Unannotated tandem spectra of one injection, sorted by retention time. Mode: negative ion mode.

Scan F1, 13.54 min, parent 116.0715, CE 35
59.0134/999;67.3459/733;63.9139/669;86.2978/559

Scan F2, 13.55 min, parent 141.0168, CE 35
59.0135/999

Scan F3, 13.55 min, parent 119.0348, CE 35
59.0135/999

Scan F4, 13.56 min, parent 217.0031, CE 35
59.0135/999;174.9921/330;217.0024/79;94.0935/47;130.9321/46

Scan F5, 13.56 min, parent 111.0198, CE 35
111.0194/999;88.7888/364;86.0791/353;108.9761/341;85.1582/334;
95.2694/299

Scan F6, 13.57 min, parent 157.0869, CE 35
59.0135/999

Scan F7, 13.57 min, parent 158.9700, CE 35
59.0135/999;61.0176/34

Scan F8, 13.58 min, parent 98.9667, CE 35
60.9925/999;59.0133/665;65.3038/255;57.0695/249;62.2497/243;
81.7572/243;53.8577/216;66.1042/208;69.5343/205;51.8343/195

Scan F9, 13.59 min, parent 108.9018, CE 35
51.1023/999;64.3052/749;67.5368/740;84.1694/736;53.0644/708

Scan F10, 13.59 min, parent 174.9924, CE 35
59.0136/999;132.9814/207;73.9917/176;101.9903/169

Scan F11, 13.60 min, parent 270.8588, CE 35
74.8639/999;59.0133/948;161.6512/847;132.9462/845;145.0258/830;
69.2208/788;57.5700/778;75.7100/776;65.8747/759;152.7602/737

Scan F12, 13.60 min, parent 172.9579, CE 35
154.9465/999;59.0414/712;115.9448/703;133.1238/673;124.0322/670;
121.0069/620;127.0600/619;70.0380/615;96.0471/600;124.0477/573

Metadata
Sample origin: Vibrio cholerae
Instrument: Thermo Fusion Orbitrap
Study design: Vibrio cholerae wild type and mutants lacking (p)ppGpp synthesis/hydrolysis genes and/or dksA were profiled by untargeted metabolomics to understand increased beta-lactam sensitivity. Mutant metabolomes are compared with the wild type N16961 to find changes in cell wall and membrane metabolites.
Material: bacterial cells
Method: hilic neg
Strain: N16961 background
Sample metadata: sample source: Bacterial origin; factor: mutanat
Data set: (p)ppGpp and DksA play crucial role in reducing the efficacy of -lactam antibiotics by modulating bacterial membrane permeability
